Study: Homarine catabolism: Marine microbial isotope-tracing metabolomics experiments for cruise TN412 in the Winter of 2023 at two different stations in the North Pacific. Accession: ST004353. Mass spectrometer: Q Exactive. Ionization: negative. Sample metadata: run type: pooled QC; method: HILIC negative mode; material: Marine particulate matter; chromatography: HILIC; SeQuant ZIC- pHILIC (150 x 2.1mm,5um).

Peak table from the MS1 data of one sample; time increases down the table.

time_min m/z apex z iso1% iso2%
6.67 185.083 1.3e5 - - -
6.67 210.078 1.3e5 - - -
6.67 174.078 1.3e5 - - -
6.67 202.073 1.2e5 - - -
6.67 110.043 1.2e5 - - -
6.67 156.056 1.2e5 - - -
6.67 191.093 1.1e5 - - -
6.67 146.035 1.1e5 - - -
6.67 117.020 1.1e5 - - -
6.67 201.078 1.0e5 - - -
6.67 183.067 1.0e5 - - -
6.67 158.046 1.0e5 - - -
6.67 169.051 9.8e4 - - -
6.67 115.029 9.8e4 - - -
6.67 196.062 9.6e4 - - -
6.67 151.062 9.5e4 - - -
6.67 142.040 8.9e4 - - -
6.67 147.030 8.8e4 - - -
6.67 188.093 8.2e4 - - -
6.67 159.030 8.0e4 - - -
6.67 193.073 7.5e4 - - -
6.67 164.046 7.5e4 - - -
6.67 229.084 6.5e4 - - -
6.67 211.073 6.4e4 - - -
6.67 158.035 6.3e4 - - -
6.67 200.057 6.3e4 - - -
6.67 218.104 5.4e4 - - -
6.67 146.046 4.9e4 - - -
6.67 205.073 4.5e4 - - -
6.67 116.034 4.3e4 - - -
6.68 146.071 2.5e5 - - -
6.68 121.040 2.3e5 - - -
6.68 200.094 1.2e5 - - -
6.68 158.072 1.1e5 - - -
6.68 95.060 9.1e4 - - -
6.68 188.057 9.1e4 - - -
6.68 199.073 7.5e4 - - -
6.68 119.035 6.5e4 - - -
6.68 138.030 6.3e4 - - -
6.68 103.029 5.1e4 - - -
6.68 251.105 4.6e4 - - -
6.68 252.100 4.3e4 - - -
6.70 216.089 1.4e5 - - -
6.70 125.071 6.7e4 - - -
6.70 241.084 5.9e4 - - -
6.70 201.089 5.7e4 - - -
6.70 187.098 4.7e4 - - -
6.70 180.077 4.4e4 - - -
6.70 126.030 4.3e4 - - -
6.71 228.089 9.9e4 - - -
6.71 203.093 8.2e4 - - -
6.71 242.105 5.8e4 - - -
6.71 227.105 5.6e4 - - -
6.71 223.074 4.9e4 - - -
6.73 91.021 1.6e5 - - -
6.73 495.835 4.8e4 - - -
6.74 93.008 2.1e5 - - -
6.74 213.089 1.6e5 - - -
6.74 176.057 7.5e4 - - -
6.74 143.035 7.1e4 - - -
6.74 237.089 6.8e4 - - -
6.74 115.050 6.7e4 - - -
6.74 187.073 6.7e4 - - -
6.74 149.054 5.9e4 - - -
6.74 515.832 4.9e4 - - -
6.74 377.983 4.7e4 - - -
6.74 131.043 4.6e4 - - -
6.74 80.024 4.5e4 - - -
6.77 442.853 4.6e4 - - -
6.79 89.023 3.9e5 - - -
6.79 118.040 3.6e5 - - -
6.81 160.070 5.3e4 - - -
6.82 84.027 9.5e4 - - -
6.82 140.046 6.3e4 - - -
6.82 243.100 5.6e4 - - -
6.82 283.907 5.2e4 - - -
6.84 99.019 2.0e5 - - -
6.84 144.056 1.8e5 - - -
6.84 107.037 8.9e4 - - -
6.84 204.089 8.3e4 - - -
6.84 179.057 5.8e4 - - -
6.84 154.061 5.8e4 - - -
6.84 76.003 5.7e4 - - -
6.85 123.019 6.9e4 - - -
6.85 112.039 6.3e4 - - -
6.85 172.070 5.8e4 - - -
6.85 73.016 5.2e4 - - -
6.87 87.044 2.6e5 - - -
6.87 61.027 6.9e4 - - -
6.87 112.051 5.2e4 - - -
6.87 164.057 4.5e4 - - -
6.88 108.019 2.2e5 - - -
6.88 61.004 5.3e4 - - -
6.90 206.950 4.4e4 - - -
6.91 61.017 1.4e5 - - -
6.93 146.965 1.3e5 - - -
6.94 337.906 5.6e4 - - -
6.97 169.098 1.5e5 - - -
6.99 168.049 8.4e4 - - -
6.99 79.956 7.1e4 - - -
7.00 184.007 4.2e4 - - -
7.05 116.927 1.5e5 - - -
7.05 548.818 4.5e4 - - -
7.07 61.005 5.4e4 - - -
7.08 61.001 2.5e5 - - -
7.10 146.024 4.5e4 - - -
7.11 442.853 5.0e4 - - -
7.13 495.835 5.1e4 - - -
7.13 272.019 4.8e4 - - -
7.14 356.885 8.7e4 - - -
7.14 283.907 6.5e4 - - -
7.14 462.849 5.4e4 - - -
7.16 61.036 7.4e4 - - -
7.17 172.062 1.7e5 - - -
7.17 115.029 7.8e4 - - -
7.17 119.035 5.7e4 - - -
7.17 205.073 4.6e4 - - -
7.17 155.035 4.5e4 - - -
7.17 137.054 4.4e4 - - -
7.17 134.059 4.3e4 - - -
7.20 111.055 3.9e5 - - -
7.20 150.066 3.8e5 - - -
7.20 66.009 3.7e5 - - -
7.20 110.035 3.5e5 - - -
7.20 122.035 3.4e5 - - -
7.20 138.066 3.0e5 - - -
7.20 124.051 2.9e5 - - -
7.20 108.019 2.4e5 - - -
7.20 146.071 2.1e5 - - -
7.20 108.056 2.0e5 - - -
7.20 135.030 1.9e5 - - -
7.20 149.046 1.8e5 - - -
7.20 61.002 1.6e5 - - -
7.20 161.083 1.4e5 - - -
7.20 165.077 1.1e5 - - -
7.20 174.078 1.1e5 - - -
7.20 108.039 9.9e4 - - -
7.20 117.020 9.8e4 - - -
7.20 166.062 9.3e4 - - -
7.20 148.062 9.0e4 - - -
7.20 94.040 8.0e4 - - -
7.20 196.062 6.3e4 - - -
7.20 178.062 5.4e4 - - -
7.20 176.046 4.3e4 - - -
7.20 116.034 4.3e4 - - -
7.22 123.055 4.1e5 - - -
7.22 76.987 1.9e5 - - -
7.22 97.040 1.7e5 - - -
7.22 61.027 6.1e4 - - -
7.22 85.040 5.9e4 - - -
7.22 179.057 5.7e4 - - -
7.22 176.057 5.2e4 - - -
7.24 123.067 7.8e4 - - -
7.24 211.912 5.0e4 - - -
7.24 251.105 5.0e4 - - -
7.25 61.017 3.0e5 - - -
7.25 90.027 1.1e5 - - -
7.27 101.023 4.7e4 - - -
7.28 121.040 2.2e5 - - -
7.28 61.036 6.5e4 - - -
7.28 125.071 6.4e4 - - -
7.28 147.030 6.1e4 - - -
7.28 146.054 5.5e4 - - -
7.28 172.957 4.4e4 - - -
7.28 137.071 4.3e4 - - -
7.30 162.078 1.2e5 - - -
7.30 215.009 5.8e4 - - -
7.30 293.176 4.9e4 - - -
7.30 96.044 4.8e4 - - -
7.30 138.019 4.6e4 - - -
7.30 283.630 4.3e4 - - -
7.31 143.035 5.1e4 - - -
7.31 134.059 4.4e4 - - -
7.33 119.060 1.6e5 - - -
7.33 137.035 1.2e5 - - -
7.33 160.062 9.9e4 - - -
7.33 158.046 8.5e4 - - -
7.33 203.093 8.1e4 - - -
7.33 117.045 7.3e4 - - -
7.33 151.050 5.6e4 - - -
7.33 116.034 4.6e4 - - -
7.34 114.019 1.2e5 - - -
7.34 110.043 9.9e4 - - -
7.34 104.024 9.4e4 - - -
7.34 210.078 8.7e4 - - -
7.34 176.082 6.4e4 - - -
7.34 237.089 6.3e4 - - -
7.34 76.003 6.2e4 - - -
7.34 115.050 5.6e4 - - -
7.34 192.088 5.3e4 - - -
7.34 132.039 4.4e4 - - -
7.37 159.029 7.6e4 - - -
7.37 142.040 6.7e4 - - -
7.37 109.051 6.6e4 - - -
7.37 164.065 4.8e4 - - -
7.37 73.016 4.6e4 - - -
7.37 223.074 4.3e4 - - -
7.42 239.140 6.4e4 - - -
7.42 78.918 4.2e4 - - -
7.43 154.062 6.1e4 - - -
